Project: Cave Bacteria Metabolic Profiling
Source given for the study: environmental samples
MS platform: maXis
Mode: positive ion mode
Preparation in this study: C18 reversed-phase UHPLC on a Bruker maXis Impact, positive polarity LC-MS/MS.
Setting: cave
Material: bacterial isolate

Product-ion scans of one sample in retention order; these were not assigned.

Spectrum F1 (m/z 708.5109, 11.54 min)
(607.390,10000)
(551.327,8940)
(663.454,8667)
(495.264,7329)
(664.457,5078)
(608.389,4524)
(552.330,2939)
(665.456,1543)
(496.268,1455)
(439.203,1108)
(609.399,941)
(553.332,663)
(440.208,659)
(365.227,510)
(373.230,470)
(610.410,461)
(706.461,457)
(497.268,431)

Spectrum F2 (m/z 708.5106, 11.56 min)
(551.326,10000)
(607.391,8828)
(495.264,8062)
(663.451,8047)
(552.329,4250)
(608.395,3801)
(664.458,3721)
(496.270,2469)
(609.391,1470)
(439.203,1107)
(665.464,884)
(553.331,844)
(440.205,797)
(383.147,461)
(497.275,424)
(496.318,417)
(498.266,373)
(663.541,346)

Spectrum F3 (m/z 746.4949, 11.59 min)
(195.003,10000)
(551.500,1475)
(551.323,1375)
(746.496,969)
(495.265,699)
(663.450,649)
(607.391,635)
(496.274,500)
(196.007,490)
(299.211,475)
(573.474,385)
(552.325,380)
(357.162,370)
(552.505,365)
(608.401,365)
(165.176,360)
(197.007,355)
(381.387,340)

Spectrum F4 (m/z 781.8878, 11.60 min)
(496.330,10000)
(409.264,8193)
(737.512,7705)
(583.399,7256)
(186.123,7104)
(525.347,6992)
(195.002,6953)
(176.135,6919)
(438.286,6880)
(409.770,6616)
(467.310,6465)
(467.813,6089)
(505.331,5938)
(506.340,4888)
(679.457,4700)
(779.678,4661)
(621.417,4624)
(607.404,4512)

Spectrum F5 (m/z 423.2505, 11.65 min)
(174.990,10000)
(170.995,7261)
(173.009,7183)
(153.022,6826)
(181.053,6826)
(185.012,6348)
(158.996,6030)
(143.000,5518)
(361.202,5078)
(183.077,4683)
(213.043,4602)
(189.004,4563)
(421.231,4365)
(199.025,4285)
(162.985,4167)
(177.007,4126)
(198.999,4048)
(167.032,3967)

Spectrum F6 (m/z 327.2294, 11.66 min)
(327.228,10000)
(325.211,2419)
(220.867,2401)
(210.886,2318)
(192.877,2059)
(261.895,1930)
(217.885,1727)
(245.877,1542)
(243.882,1505)
(215.891,1487)
(238.881,1265)
(115.967,1080)
(223.863,1034)
(233.899,979)
(117.960,942)
(216.887,886)
(228.889,812)
(202.866,748)

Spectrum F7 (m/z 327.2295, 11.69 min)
(327.229,10000)
(215.889,2430)
(235.895,1981)
(243.882,1973)
(220.867,1774)
(117.961,1670)
(230.865,1635)
(233.902,1471)
(210.886,1427)
(230.890,1384)
(261.892,1255)
(217.889,1229)
(238.879,1124)
(251.913,1090)
(115.967,1047)
(116.972,1012)
(126.969,883)
(263.890,848)

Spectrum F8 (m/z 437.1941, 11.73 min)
(437.196,10000)
(140.072,1520)
(267.109,1444)
(133.100,1370)
(214.258,1370)
(143.001,1276)
(227.054,1257)
(145.014,1219)
(209.074,1219)
(116.974,1201)
(184.135,1182)
(217.037,1163)
(242.075,1163)
(139.985,1125)
(155.011,1125)
(174.992,1125)
(188.845,1125)
(199.005,1125)

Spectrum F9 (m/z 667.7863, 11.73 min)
(667.789,10000)
(447.293,4467)
(380.239,2647)
(389.248,2472)
(505.338,2346)
(380.746,2146)
(563.365,2121)
(438.292,1944)
(438.786,1869)
(409.265,1707)
(186.124,1544)
(467.312,1381)
(467.817,1217)
(331.198,1192)
(496.327,1192)
(526.338,1192)
(117.091,1166)
(193.782,1142)

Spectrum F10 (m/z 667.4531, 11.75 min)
(667.451,10000)
(380.241,2338)
(563.381,2160)
(117.094,1656)
(371.241,1645)
(389.248,1466)
(506.341,1376)
(186.124,1354)
(467.797,1298)
(505.336,1231)
(438.795,1209)
(503.322,1175)
(554.883,1153)
(176.069,1119)
(602.924,1085)
(447.294,1074)
(496.329,1018)
(273.189,929)

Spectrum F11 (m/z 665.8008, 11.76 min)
(621.426,10000)
(447.289,9741)
(496.832,9360)
(505.333,8652)
(380.242,8525)
(157.102,7822)
(115.075,7500)
(409.772,7114)
(563.372,7114)
(389.252,6602)
(409.269,6602)
(313.200,6411)
(525.858,6216)
(87.045,5576)
(467.317,5449)
(565.389,5449)
(215.141,5322)
(302.213,5259)

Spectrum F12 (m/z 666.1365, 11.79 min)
(621.422,10000)
(380.242,8311)
(496.327,7466)
(389.258,5908)
(447.295,5586)
(505.339,5322)
(371.242,5259)
(342.216,4448)
(438.772,4319)
(117.090,3635)
(467.307,3572)
(496.841,3572)
(551.327,3506)
(409.264,3442)
(554.867,3408)
(445.272,3247)
(343.214,3215)
(423.195,3181)

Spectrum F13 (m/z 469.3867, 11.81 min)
(469.384,10000)
(339.183,1497)
(199.031,1469)
(466.539,1399)
(140.071,1328)
(176.003,1175)
(277.985,1175)
(215.046,1147)
(225.084,1035)
(190.128,993)
(192.990,993)
(185.010,965)
(201.029,965)
(341.180,965)
(177.984,937)
(153.014,923)
(119.088,895)
(140.986,895)

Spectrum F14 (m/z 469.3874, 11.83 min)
(469.386,10000)
(466.527,1037)
(313.865,825)
(187.004,814)
(267.114,803)
(390.124,769)
(337.169,736)
(199.023,724)
(421.132,724)
(211.035,703)
(133.100,691)
(301.209,691)
(183.184,680)
(243.078,680)
(403.128,680)
(180.996,669)
(287.181,669)
(312.852,658)

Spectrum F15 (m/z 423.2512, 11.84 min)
(341.194,10000)
(184.987,9517)
(185.014,8794)
(199.000,7407)
(213.038,7290)
(221.060,7290)
(269.109,7227)
(199.030,6748)
(116.984,6626)
(174.990,6567)
(343.195,5664)
(421.230,5601)
(187.029,5483)
(301.154,5483)
(167.039,5239)
(175.992,5181)
(201.043,5122)
(239.057,5000)

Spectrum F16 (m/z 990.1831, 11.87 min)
(990.181,10000)
(737.497,2310)
(621.420,1675)
(795.541,1628)
(563.376,1473)
(505.340,1411)
(157.102,1256)
(796.574,1256)
(117.089,1225)
(622.415,1194)
(819.594,1194)
(679.450,1101)
(274.190,1070)
(445.287,1039)
(233.184,992)
(563.392,992)
(755.300,992)
(115.077,977)

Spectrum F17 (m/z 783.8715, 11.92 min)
(783.870,10000)
(195.006,1848)
(447.292,1619)
(409.268,1515)
(186.127,1458)
(438.792,1458)
(206.140,1136)
(438.286,1079)
(525.844,1057)
(505.334,1045)
(380.248,1033)
(525.363,1022)
(738.510,988)
(166.130,976)
(737.501,976)
(177.022,964)
(157.104,919)
(679.478,919)

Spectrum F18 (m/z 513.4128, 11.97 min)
(513.410,10000)
(256.265,1543)
(257.263,1098)
(284.269,1006)
(511.437,928)
(282.788,902)
(344.216,850)
(382.335,850)
(399.298,837)
(269.128,797)
(156.010,784)
(325.213,784)
(361.193,758)
(159.034,745)
(275.277,745)
(205.065,732)
(258.955,732)
(343.011,732)

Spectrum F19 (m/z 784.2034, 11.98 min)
(784.203,10000)
(496.318,4942)
(641.927,4900)
(195.003,4782)
(409.272,4782)
(737.505,4064)
(496.815,3906)
(458.308,3824)
(342.217,3785)
(583.391,3706)
(525.346,3667)
(727.932,3467)
(467.314,3427)
(679.468,3306)
(583.901,3227)
(447.289,2988)
(438.287,2948)
(584.385,2909)

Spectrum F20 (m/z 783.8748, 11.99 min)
(783.869,10000)
(438.289,2532)
(496.339,2388)
(467.316,2155)
(554.369,2118)
(331.199,1885)
(351.221,1777)
(195.000,1724)
(699.983,1724)
(389.257,1580)
(214.159,1490)
(175.134,1472)
(99.081,1454)
(622.422,1437)
(177.123,1400)
(351.734,1400)
(228.818,1365)
(738.521,1365)

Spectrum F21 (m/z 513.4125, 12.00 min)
(513.413,10000)
(256.262,1250)
(102.096,1049)
(325.149,968)
(308.828,900)
(251.161,873)
(289.107,873)
(211.089,860)
(288.205,860)
(335.124,847)
(224.994,820)
(364.218,793)
(427.799,793)
(441.228,793)
(255.242,753)
(207.106,726)
(181.954,712)
(284.269,712)

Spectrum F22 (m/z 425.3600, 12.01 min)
(425.356,10000)
(174.989,3230)
(185.012,2734)
(184.989,1974)
(199.025,1901)
(172.991,1886)
(170.995,1725)
(98.961,1681)
(116.971,1666)
(211.141,1666)
(377.226,1637)
(160.994,1622)
(157.033,1462)
(359.212,1462)
(187.006,1389)
(115.965,1272)
(189.006,1272)
(114.989,1228)

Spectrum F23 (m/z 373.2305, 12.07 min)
(327.229,10000)
(371.271,2820)
(325.207,1794)
(241.126,1666)
(158.966,1538)
(192.986,1453)
(326.234,1453)
(169.071,1410)
(217.884,1410)
(270.124,1389)
(134.100,1367)
(285.183,1367)
(286.177,1367)
(287.251,1367)
(178.998,1346)
(235.078,1324)
(330.233,1324)
(156.013,1282)

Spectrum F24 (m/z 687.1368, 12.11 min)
(687.133,10000)
(685.431,5024)
(467.305,2429)
(322.195,2050)
(447.285,1951)
(117.093,1818)
(438.287,1785)
(409.266,1752)
(244.170,1537)
(621.427,1521)
(389.243,1372)
(437.278,1355)
(685.512,1207)
(157.112,1190)
(409.767,1190)
(288.130,1157)
(564.374,1157)
(667.788,1157)

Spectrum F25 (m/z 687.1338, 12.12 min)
(687.134,10000)
(685.432,4805)
(117.090,2920)
(409.769,2479)
(438.284,2411)
(157.103,2275)
(438.784,2156)
(496.329,2020)
(679.452,1969)
(503.320,1545)
(157.129,1494)
(389.247,1494)
(683.274,1460)
(354.260,1443)
(563.367,1342)
(429.367,1324)
(297.189,1273)
(175.138,1256)

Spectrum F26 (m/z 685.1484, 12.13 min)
(467.303,10000)
(389.241,6950)
(496.329,6796)
(351.225,6100)
(438.283,5481)
(679.470,4401)
(525.843,4363)
(99.081,4324)
(233.170,3823)
(351.730,3667)
(429.097,3628)
(682.609,3552)
(214.042,3088)
(400.265,3088)
(563.377,3088)
(409.775,3010)
(255.153,2972)
(391.269,2972)

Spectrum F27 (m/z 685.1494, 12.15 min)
(447.289,10000)
(679.459,8989)
(563.370,7863)
(438.789,7639)
(438.278,7191)
(467.806,7191)
(409.768,6795)
(438.039,6290)
(389.257,5842)
(573.328,5618)
(331.205,5336)
(409.265,5336)
(467.303,5336)
(390.257,5224)
(554.877,5224)
(313.201,5112)
(215.187,4719)
(445.277,4719)

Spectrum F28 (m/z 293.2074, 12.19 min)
(117.961,10000)
(115.966,6689)
(211.946,1957)
(229.956,1672)
(128.966,1555)
(180.993,1538)
(121.951,1288)
(161.063,1204)
(213.947,1154)
(229.874,1137)
(203.100,1104)
(291.270,1087)
(230.191,1053)
(231.959,1053)
(279.133,1020)
(188.976,986)
(251.864,970)
(211.110,936)

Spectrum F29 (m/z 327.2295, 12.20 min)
(327.229,10000)
(215.888,2279)
(243.886,2032)
(325.212,1942)
(238.876,1714)
(115.965,1677)
(233.900,1595)
(235.892,1467)
(228.894,1312)
(192.873,912)
(234.899,875)
(199.896,839)
(230.863,784)
(158.959,757)
(220.868,729)
(245.881,711)
(256.891,711)
(222.858,702)

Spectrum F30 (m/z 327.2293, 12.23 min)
(327.227,10000)
(215.889,3093)
(233.901,2355)
(210.883,2188)
(228.895,1696)
(238.882,1486)
(325.213,1239)
(220.867,1187)
(115.965,1107)
(251.906,1063)
(217.884,1037)
(236.893,905)
(234.899,897)
(194.864,853)
(245.878,853)
(256.887,773)
(230.870,703)
(285.223,703)

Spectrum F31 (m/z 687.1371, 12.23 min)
(687.137,10000)
(685.439,1554)
(215.142,1342)
(467.805,1058)
(447.293,1043)
(117.092,934)
(331.202,890)
(409.265,875)
(496.323,861)
(371.742,729)
(351.222,722)
(467.306,700)
(561.364,700)
(563.384,693)
(273.185,685)
(622.418,678)
(417.218,671)
(157.169,635)

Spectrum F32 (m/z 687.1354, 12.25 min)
(687.134,10000)
(685.437,2848)
(380.245,2551)
(117.091,1913)
(313.196,1357)
(389.247,1186)
(380.743,1159)
(467.307,1159)
(525.341,1105)
(429.289,1060)
(680.455,1006)
(409.267,988)
(438.282,970)
(564.373,881)
(371.241,871)
(175.133,862)
(233.172,862)
(496.327,844)

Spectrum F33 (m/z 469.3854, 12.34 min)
(469.382,10000)
(187.006,1566)
(466.564,1493)
(426.164,1361)
(287.136,1186)
(205.021,1025)
(189.012,981)
(199.022,952)
(287.177,952)
(315.171,952)
(239.060,937)
(269.085,937)
(178.998,922)
(184.975,922)
(423.354,922)
(228.070,908)
(341.166,908)
(467.249,893)

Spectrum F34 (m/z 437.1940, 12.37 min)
(437.194,10000)
(158.995,1631)
(163.080,1256)
(301.208,1224)
(181.052,1207)
(167.041,1142)
(355.106,1077)
(176.029,1060)
(350.246,1044)
(157.035,1028)
(174.999,1028)
(270.320,1028)
(367.220,995)
(395.249,979)
(194.081,946)
(177.004,930)
(199.005,930)
(219.115,914)

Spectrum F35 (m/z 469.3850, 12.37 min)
(469.386,10000)
(339.182,2234)
(227.062,1123)
(199.029,1111)
(337.166,1087)
(342.183,1063)
(160.992,1003)
(186.986,1003)
(467.353,920)
(185.990,896)
(211.086,884)
(165.022,825)
(185.023,825)
(241.052,825)
(341.178,789)
(229.039,776)
(237.112,765)
(246.065,741)

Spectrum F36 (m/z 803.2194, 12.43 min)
(803.212,10000)
(186.126,3967)
(409.258,3096)
(438.288,2659)
(525.359,2639)
(351.224,2183)
(447.289,2183)
(195.006,2103)
(467.308,1984)
(800.484,1865)
(677.444,1587)
(641.924,1528)
(267.175,1488)
(115.113,1449)
(331.228,1449)
(347.136,1449)
(437.277,1449)
(467.806,1428)

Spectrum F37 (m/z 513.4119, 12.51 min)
(513.413,10000)
(284.267,1284)
(283.262,1243)
(343.224,1146)
(256.289,1063)
(126.868,898)
(143.036,884)
(343.114,856)
(471.167,842)
(138.057,815)
(311.366,801)
(510.305,801)
(211.049,773)
(325.220,773)
(176.071,746)
(345.227,746)
(399.127,732)
(159.004,718)

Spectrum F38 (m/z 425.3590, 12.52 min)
(425.359,10000)
(174.991,2771)
(173.009,2632)
(189.005,2114)
(185.010,2051)
(160.991,1772)
(116.985,1658)
(142.981,1595)
(158.996,1481)
(170.996,1443)
(172.991,1417)
(153.022,1190)
(205.027,1177)
(184.983,1165)
(203.020,1165)
(213.043,1152)
(377.265,1063)
(219.076,1050)

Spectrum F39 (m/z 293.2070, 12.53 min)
(115.965,10000)
(117.962,9053)
(119.957,3110)
(254.286,1489)
(229.957,1342)
(211.949,1162)
(98.963,1080)
(107.086,1080)
(133.973,1080)
(117.002,1031)
(198.862,1031)
(116.957,966)
(135.926,966)
(209.881,917)
(230.965,900)
(223.741,851)
(262.888,851)
(149.097,835)

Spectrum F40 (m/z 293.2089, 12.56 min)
(115.964,10000)
(117.960,6890)
(133.974,2003)
(198.865,1490)
(148.084,1324)
(76.932,1176)
(143.977,1176)
(219.168,1126)
(276.069,1060)
(231.880,1010)
(247.967,1010)
(119.968,944)
(213.941,878)
(291.128,878)
(280.143,861)
(209.136,844)
(211.945,844)
(151.060,828)

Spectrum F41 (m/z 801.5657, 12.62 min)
(195.004,10000)
(496.327,7583)
(583.892,5352)
(554.868,5137)
(525.348,4783)
(380.232,4646)
(447.289,4619)
(438.292,4077)
(799.484,4077)
(409.771,3479)
(186.126,3396)
(467.806,3262)
(117.093,3206)
(273.189,3179)
(448.287,3179)
(157.100,3152)
(583.396,3044)
(313.196,2935)

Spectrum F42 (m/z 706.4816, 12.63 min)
(706.478,10000)
(496.327,5082)
(409.770,3806)
(342.220,3704)
(679.452,2778)
(663.450,2428)
(409.264,2305)
(233.183,2222)
(380.240,2119)
(603.407,2078)
(346.969,2037)
(351.222,1955)
(291.232,1893)
(525.341,1852)
(113.064,1667)
(607.381,1605)
(554.354,1564)
(497.335,1523)

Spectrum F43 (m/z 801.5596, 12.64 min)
(496.333,10000)
(409.265,8286)
(799.477,8135)
(195.005,5562)
(389.252,4438)
(117.091,4348)
(447.289,4348)
(612.906,4290)
(438.289,3994)
(795.525,3728)
(679.458,3640)
(215.143,3550)
(233.173,3491)
(554.366,3491)
(467.316,3342)
(467.303,3284)
(467.806,3076)
(505.338,2900)

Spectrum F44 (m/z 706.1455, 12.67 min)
(706.146,10000)
(447.297,2395)
(438.286,2345)
(409.263,1848)
(351.231,1625)
(679.464,1613)
(175.134,1476)
(331.210,1427)
(389.246,1415)
(467.316,1415)
(438.788,1403)
(496.340,1403)
(505.334,1403)
(351.725,1365)
(473.163,1216)
(612.430,1179)
(157.100,1055)
(409.766,1005)

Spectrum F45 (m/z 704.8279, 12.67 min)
(409.253,10000)
(331.217,8052)
(342.221,7793)
(380.258,7598)
(505.338,7534)
(437.183,7402)
(409.770,7012)
(525.365,7012)
(679.461,6948)
(467.310,6816)
(389.241,6362)
(621.402,5972)
(438.285,5908)
(504.320,5908)
(701.276,5845)
(447.296,5259)
(445.266,4934)
(157.105,4805)

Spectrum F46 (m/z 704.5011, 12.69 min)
(389.260,10000)
(496.333,7373)
(247.206,7280)
(563.380,5762)
(621.421,5483)
(380.747,5024)
(467.300,4932)
(409.771,4517)
(447.293,4517)
(438.287,4377)
(373.234,4331)
(409.264,4331)
(99.083,4285)
(373.228,4055)
(448.290,4055)
(429.281,3826)
(115.077,3503)
(371.241,3503)

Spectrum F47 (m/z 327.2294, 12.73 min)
(327.229,10000)
(220.873,2272)
(233.899,1779)
(238.879,1335)
(215.889,1327)
(230.873,1136)
(192.872,1119)
(217.885,1075)
(246.907,972)
(325.210,919)
(126.970,911)
(194.867,859)
(98.962,850)
(245.875,850)
(240.869,789)
(199.028,763)
(116.975,754)
(243.883,711)

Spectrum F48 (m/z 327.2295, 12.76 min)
(327.230,10000)
(116.975,1804)
(192.873,1796)
(233.901,1577)
(228.895,1521)
(220.868,1432)
(215.888,1222)
(217.880,979)
(115.967,963)
(243.886,890)
(194.866,882)
(238.879,882)
(210.884,874)
(223.863,704)
(202.863,639)
(254.905,615)
(325.215,615)
(82.076,607)

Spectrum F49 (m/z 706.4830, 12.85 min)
(706.481,10000)
(621.420,1332)
(505.339,1285)
(447.292,1075)
(554.373,987)
(467.306,934)
(351.228,917)
(467.807,859)
(380.241,771)
(409.266,771)
(438.792,713)
(186.128,660)
(583.400,654)
(679.467,625)
(525.345,613)
(554.875,590)
(247.208,584)
(525.845,584)

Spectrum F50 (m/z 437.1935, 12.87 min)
(437.192,10000)
(343.015,3035)
(171.033,2235)
(236.990,1656)
(390.203,1637)
(435.294,1497)
(420.296,1377)
(229.046,1338)
(160.995,1298)
(166.964,1277)
(199.027,1277)
(170.996,1257)
(189.028,1257)
(298.943,1257)
(226.957,1238)
(281.105,1238)
(239.087,1198)
(153.062,1177)

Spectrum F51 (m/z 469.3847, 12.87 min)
(469.384,10000)
(199.024,1880)
(189.008,1801)
(329.255,1263)
(321.246,1153)
(277.889,1011)
(181.020,995)
(195.027,995)
(401.157,995)
(186.001,964)
(170.994,948)
(201.022,948)
(300.112,948)
(303.140,948)
(221.070,932)
(165.066,900)
(247.026,853)
(199.056,837)

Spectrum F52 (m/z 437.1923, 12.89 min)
(437.193,10000)
(149.034,1154)
(303.113,950)
(257.112,889)
(394.214,889)
(95.084,805)
(119.086,781)
(267.114,757)
(183.017,745)
(251.177,745)
(395.150,745)
(388.320,733)
(254.984,721)
(271.321,721)
(196.055,697)
(347.258,697)
(394.315,697)
(299.156,685)

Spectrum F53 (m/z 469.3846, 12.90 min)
(469.386,10000)
(466.532,1514)
(185.018,1124)
(279.103,917)
(183.060,895)
(203.058,883)
(205.020,803)
(261.063,757)
(309.132,745)
(455.538,745)
(171.002,688)
(232.098,688)
(192.997,677)
(201.030,677)
(104.972,665)
(209.082,654)
(269.096,654)
(203.021,642)

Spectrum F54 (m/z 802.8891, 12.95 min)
(802.880,10000)
(496.329,4233)
(795.540,2519)
(438.784,2490)
(467.813,2429)
(438.287,2057)
(186.123,1967)
(563.377,1908)
(371.239,1700)
(380.248,1700)
(799.478,1669)
(288.158,1595)
(613.409,1581)
(554.372,1566)
(371.737,1491)
(233.173,1476)
(797.938,1356)
(583.392,1327)

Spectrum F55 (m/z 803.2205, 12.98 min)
(803.214,10000)
(267.172,3416)
(467.306,3125)
(583.383,3038)
(496.327,2793)
(583.893,2550)
(525.344,2327)
(410.267,2306)
(157.100,2239)
(233.170,2173)
(447.285,2062)
(728.582,1730)
(795.539,1730)
(408.257,1685)
(137.113,1663)
(438.284,1641)
(801.505,1641)
(380.736,1596)

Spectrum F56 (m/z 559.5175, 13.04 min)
(559.515,10000)
(557.442,7930)
(233.082,2494)
(557.514,2015)
(217.121,1910)
(90.978,1857)
(421.215,1750)
(275.063,1671)
(184.889,1644)
(385.174,1592)
(511.366,1538)
(255.047,1486)
(168.106,1459)
(204.062,1459)
(250.177,1459)
(288.158,1432)
(360.197,1432)
(281.156,1406)

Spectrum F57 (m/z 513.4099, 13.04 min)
(513.409,10000)
(283.266,4111)
(343.222,2161)
(443.144,2097)
(256.264,1716)
(370.061,1674)
(367.172,1567)
(261.186,1504)
(425.156,1334)
(299.191,1293)
(283.206,1250)
(284.264,1250)
(158.966,1208)
(233.070,1208)
(400.117,1208)
(261.048,1187)
(388.039,1187)
(467.237,1187)

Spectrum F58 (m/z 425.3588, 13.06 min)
(425.362,10000)
(189.007,2686)
(165.020,2050)
(174.990,1711)
(203.021,1637)
(185.009,1504)
(170.998,1445)
(142.999,1298)
(158.994,1268)
(184.988,1224)
(173.018,1194)
(179.030,1121)
(168.898,1106)
(167.040,1033)
(228.884,1033)
(156.995,1003)
(227.986,1003)
(146.021,988)

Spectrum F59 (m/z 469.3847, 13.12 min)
(469.386,10000)
(203.021,1184)
(131.990,1096)
(140.066,1053)
(184.146,965)
(171.114,950)
(466.090,921)
(280.909,892)
(298.146,892)
(181.049,877)
(174.987,862)
(375.250,848)
(197.089,804)
(467.232,789)
(301.091,775)
(339.182,775)
(199.030,760)
(341.177,760)

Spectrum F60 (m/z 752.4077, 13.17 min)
(709.380,10000)
(711.379,8130)
(710.383,5073)
(712.383,2568)
(713.375,803)
(695.340,739)
(327.228,639)
(709.476,592)
(750.493,563)
(692.716,481)
(345.207,452)
(373.243,434)
(693.353,428)
(315.995,417)
(343.227,417)
(338.107,399)
(400.256,387)
(706.264,387)
